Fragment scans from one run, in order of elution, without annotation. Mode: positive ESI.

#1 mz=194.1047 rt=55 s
102.952 [6], 105.053 [6], 107.031 [42], 128.968 [7], 129.926 [6], 132.891 [6], 135.028 [100], 136.031 [14], 145.920 [6], 150.914 [6], 152.916 [6], 168.916 [8], 186.929 [10], 194.103 [6]

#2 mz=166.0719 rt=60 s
80.927 [19], 82.908 [9], 84.940 [100], 91.061 [5], 93.053 [14], 103.034 [54], 104.041 [8], 120.064 [61], 121.063 [15], 123.077 [9], 124.072 [8], 124.961 [11], 161.992 [7], 164.125 [7]

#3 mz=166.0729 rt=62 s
80.026 [5], 84.939 [100], 86.935 [8], 93.050 [10], 94.041 [5], 103.035 [44], 115.964 [5], 120.064 [62], 120.965 [6], 124.960 [7], 125.972 [5], 136.058 [7], 142.957 [6], 150.964 [6]

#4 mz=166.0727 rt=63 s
77.017 [17], 79.034 [10], 84.940 [100], 93.051 [6], 100.912 [6], 102.953 [11], 103.037 [15], 108.932 [6], 117.041 [7], 118.949 [7], 120.063 [44], 121.066 [7], 133.963 [7], 139.071 [7]

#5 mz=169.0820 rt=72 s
84.940 [100], 95.025 [7], 102.957 [20], 113.973 [12], 116.912 [6], 116.971 [11], 140.038 [10], 150.040 [10], 151.900 [5]

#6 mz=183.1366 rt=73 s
90.928 [11], 97.950 [100], 98.952 [21], 99.931 [18], 100.926 [11], 101.932 [15], 113.948 [100], 116.957 [15], 127.073 [11], 131.954 [11], 133.062 [16], 140.945 [14], 148.962 [14], 153.123 [11]

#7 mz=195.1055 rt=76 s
83.921 [9], 98.041 [7], 107.032 [65], 108.037 [14], 109.036 [11], 128.930 [7], 135.028 [100], 136.031 [18], 136.939 [11], 141.115 [8], 154.925 [10], 168.913 [10], 178.905 [19], 186.910 [10]

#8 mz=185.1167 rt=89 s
84.939 [52], 90.928 [16], 95.068 [13], 97.949 [100], 97.976 [11], 98.078 [13], 100.915 [28], 113.944 [29], 116.955 [55], 136.936 [22], 138.079 [12], 139.973 [11], 142.969 [13], 154.955 [14]

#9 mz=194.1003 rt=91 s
77.018 [10], 79.034 [16], 84.939 [19], 106.056 [10], 107.031 [36], 108.035 [16], 134.879 [8], 135.027 [100], 135.080 [9], 139.875 [7], 144.017 [7], 152.919 [8], 167.959 [6], 168.958 [7]

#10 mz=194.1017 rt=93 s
87.994 [9], 90.928 [8], 107.031 [43], 108.032 [6], 118.925 [5], 131.902 [6], 135.027 [100], 136.032 [6], 154.059 [7], 168.912 [7], 169.123 [11], 171.905 [6], 186.922 [12], 194.099 [7]

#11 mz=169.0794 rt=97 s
80.925 [8], 83.957 [11], 84.939 [100], 85.945 [16], 86.944 [18], 104.041 [7], 116.945 [9], 123.009 [12], 125.971 [9], 126.934 [8], 136.889 [8], 151.016 [7], 152.939 [7], 161.941 [10]

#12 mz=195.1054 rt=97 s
84.939 [10], 98.042 [11], 107.032 [100], 120.934 [10], 121.934 [13], 135.026 [85], 136.031 [25], 138.951 [22], 149.023 [9], 152.924 [10], 155.963 [11], 156.071 [10], 168.915 [11], 187.917 [13]

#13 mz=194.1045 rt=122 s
96.986 [7], 98.041 [6], 107.031 [70], 108.035 [17], 132.915 [9], 135.028 [100], 136.028 [11], 136.915 [8], 141.950 [9], 149.093 [8], 150.917 [6], 152.954 [8], 155.965 [7], 169.914 [9]

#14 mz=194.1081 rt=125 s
81.018 [13], 83.955 [8], 90.955 [7], 107.031 [83], 109.037 [10], 131.906 [7], 135.028 [100], 139.944 [9], 150.054 [9], 151.920 [8], 158.979 [8], 170.909 [9], 174.907 [10], 183.896 [9]

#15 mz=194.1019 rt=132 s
80.924 [6], 91.034 [7], 98.042 [6], 107.031 [63], 109.994 [7], 128.002 [5], 131.918 [6], 135.029 [100], 136.034 [6], 170.893 [6], 170.955 [6], 172.013 [6], 188.914 [11], 190.939 [6]

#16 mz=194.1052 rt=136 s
77.021 [7], 79.033 [5], 107.031 [59], 108.034 [7], 135.028 [100], 136.030 [11], 186.923 [5], 194.104 [6]

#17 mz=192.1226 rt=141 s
84.938 [16], 94.044 [7], 103.038 [12], 105.054 [15], 106.053 [7], 107.031 [49], 116.952 [12], 121.955 [7], 132.883 [7], 133.048 [7], 135.028 [100], 152.930 [7], 162.941 [7], 173.016 [8]

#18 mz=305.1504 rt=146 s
84.061 [16], 84.938 [9], 110.053 [11], 166.044 [7], 186.084 [8], 192.940 [8], 194.893 [9], 204.940 [9], 224.027 [9], 234.940 [10], 238.145 [7], 240.974 [7], 295.086 [7], 305.150 [100]

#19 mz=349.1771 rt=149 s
84.061 [12], 120.067 [11], 142.045 [11], 160.987 [9], 207.034 [9], 211.025 [14], 232.079 [12], 238.145 [10], 279.918 [12], 297.884 [15], 304.092 [9], 304.964 [9], 319.374 [11], 349.177 [100]

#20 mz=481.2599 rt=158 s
115.940 [9], 129.086 [10], 188.901 [11], 295.017 [7], 329.923 [9], 336.888 [8], 346.809 [10], 348.414 [10], 350.990 [11], 368.834 [8], 409.865 [9], 416.849 [8], 455.059 [7], 481.258 [100]

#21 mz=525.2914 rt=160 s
84.059 [13], 129.087 [11], 194.797 [9], 296.910 [9], 307.078 [9], 318.876 [10], 368.810 [13], 377.219 [11], 377.800 [11], 393.900 [12], 394.858 [14], 406.773 [12], 428.844 [17], 525.286 [100]

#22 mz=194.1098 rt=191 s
78.025 [4], 79.033 [6], 98.041 [17], 107.031 [57], 125.052 [6], 135.027 [100], 150.980 [5], 151.032 [5], 168.913 [6], 172.950 [9], 173.923 [6], 178.909 [5], 185.058 [5], 194.108 [7]

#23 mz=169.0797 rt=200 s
80.042 [5], 84.939 [100], 86.935 [10], 88.925 [7], 102.953 [5], 116.029 [6], 116.970 [5], 118.029 [8], 129.994 [4], 157.001 [6], 163.009 [5]

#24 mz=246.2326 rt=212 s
84.939 [9], 88.056 [32], 90.985 [4], 102.074 [8], 106.067 [22], 114.953 [3], 115.013 [4], 141.072 [4], 160.986 [6], 179.954 [4], 184.190 [4], 202.195 [4], 228.223 [21], 246.232 [100]

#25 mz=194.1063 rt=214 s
76.987 [7], 91.035 [9], 92.037 [9], 107.032 [78], 109.943 [6], 121.009 [5], 134.928 [5], 135.028 [100], 136.036 [13], 142.949 [7], 153.017 [6], 171.033 [6], 185.998 [7], 194.104 [10]

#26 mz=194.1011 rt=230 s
91.033 [12], 95.063 [8], 105.051 [11], 107.031 [84], 110.955 [8], 123.037 [11], 124.095 [7], 133.050 [8], 135.028 [100], 154.058 [10], 155.009 [8], 163.044 [8], 177.065 [9], 194.105 [22]

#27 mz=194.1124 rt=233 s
79.036 [9], 83.906 [10], 84.939 [8], 97.972 [10], 98.040 [22], 107.032 [100], 112.976 [12], 133.051 [12], 135.027 [83], 137.160 [5], 149.087 [8], 152.939 [8], 169.063 [9], 170.933 [9]

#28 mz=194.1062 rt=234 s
79.036 [6], 84.938 [5], 96.917 [4], 98.043 [7], 107.032 [58], 107.910 [4], 116.913 [4], 119.932 [5], 134.910 [5], 135.028 [100], 136.033 [16], 149.029 [5], 173.001 [6]

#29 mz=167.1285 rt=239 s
84.940 [100], 85.043 [6], 86.946 [10], 92.030 [5], 102.951 [16], 103.036 [13], 108.048 [7], 119.055 [9], 120.068 [7], 128.937 [5], 133.963 [10], 138.041 [6], 150.113 [4]

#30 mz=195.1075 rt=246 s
84.941 [12], 91.035 [8], 107.031 [56], 108.034 [11], 129.009 [5], 135.027 [100], 135.947 [6], 136.032 [9], 149.093 [20], 150.056 [16], 150.923 [11], 170.981 [7], 176.885 [6], 193.119 [12]

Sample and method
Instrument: maXis
Sample: run type: blank; method: polar C18 reverse phase, positive ESI, maXis Q-ToF
Data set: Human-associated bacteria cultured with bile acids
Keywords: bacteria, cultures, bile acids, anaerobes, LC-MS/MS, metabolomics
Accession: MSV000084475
